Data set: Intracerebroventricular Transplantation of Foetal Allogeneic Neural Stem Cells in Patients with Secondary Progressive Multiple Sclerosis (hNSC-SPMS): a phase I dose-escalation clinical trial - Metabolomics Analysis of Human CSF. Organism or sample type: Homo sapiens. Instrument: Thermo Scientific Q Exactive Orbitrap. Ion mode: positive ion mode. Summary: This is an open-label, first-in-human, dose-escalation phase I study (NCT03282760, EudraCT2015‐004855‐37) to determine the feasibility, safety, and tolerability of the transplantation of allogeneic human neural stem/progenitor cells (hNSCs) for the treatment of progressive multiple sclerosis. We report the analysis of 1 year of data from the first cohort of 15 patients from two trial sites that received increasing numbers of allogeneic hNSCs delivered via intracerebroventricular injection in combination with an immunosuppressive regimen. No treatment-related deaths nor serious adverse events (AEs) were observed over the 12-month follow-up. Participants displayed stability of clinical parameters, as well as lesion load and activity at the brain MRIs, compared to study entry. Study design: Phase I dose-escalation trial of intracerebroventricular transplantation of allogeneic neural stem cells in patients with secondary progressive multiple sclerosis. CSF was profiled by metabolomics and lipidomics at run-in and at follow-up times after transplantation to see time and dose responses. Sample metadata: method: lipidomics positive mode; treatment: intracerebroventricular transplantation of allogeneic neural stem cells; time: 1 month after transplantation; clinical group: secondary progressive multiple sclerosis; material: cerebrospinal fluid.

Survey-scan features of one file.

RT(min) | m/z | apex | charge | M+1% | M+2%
0.20 | 263.074 | 3.0e5 | - | - | -
0.20 | 160.133 | 2.7e5 | - | - | -
0.20 | 239.149 | 2.5e5 | - | - | -
0.20 | 195.123 | 2.4e5 | - | - | -
0.20 | 144.102 | 2.1e5 | - | - | -
0.20 | 756.711 | 2.0e5 | - | - | -
0.20 | 171.113 | 1.8e5 | - | - | -
0.22 | 444.788 | 2.7e5 | - | - | -
0.22 | 320.858 | 2.7e5 | - | - | -
0.22 | 584.750 | 2.4e5 | - | - | -
0.22 | 380.813 | 2.3e5 | - | - | -
0.22 | 356.968 | 2.0e5 | - | - | -
0.22 | 438.772 | 2.0e5 | - | - | -
0.24 | 352.775 | 2.9e5 | - | - | -
0.24 | 356.769 | 2.7e5 | - | - | -
0.24 | 502.747 | 2.6e5 | - | - | -
0.24 | 528.789 | 1.6e5 | - | - | -
0.26 | 214.836 | 2.0e5 | - | - | -
0.26 | 152.071 | 1.9e5 | - | - | -
0.28 | 622.741 | 3.3e5 | - | - | -
0.28 | 656.656 | 3.3e5 | - | - | -
0.28 | 818.665 | 3.2e5 | - | - | -
0.28 | 482.780 | 3.2e5 | - | - | -
0.28 | 252.917 | 3.2e5 | - | - | -
0.28 | 332.923 | 3.1e5 | - | - | -
0.28 | 414.926 | 3.0e5 | - | - | -
0.28 | 674.709 | 2.9e5 | - | - | -
0.28 | 532.841 | 2.9e5 | - | - | -
0.28 | 436.801 | 2.7e5 | - | - | -
0.28 | 508.797 | 2.6e5 | - | - | -
0.28 | 780.756 | 2.6e5 | - | - | -
0.28 | 738.659 | 2.4e5 | - | - | -
0.28 | 392.879 | 2.3e5 | - | - | -
0.28 | 680.700 | 2.3e5 | - | - | -
0.28 | 147.003 | 2.2e5 | - | - | -
0.28 | 448.840 | 2.2e5 | - | - | -
0.28 | 506.825 | 2.2e5 | - | - | -
0.28 | 434.803 | 2.1e5 | - | - | -
0.28 | 554.888 | 2.0e5 | - | - | -
0.28 | 412.756 | 2.0e5 | - | - | -
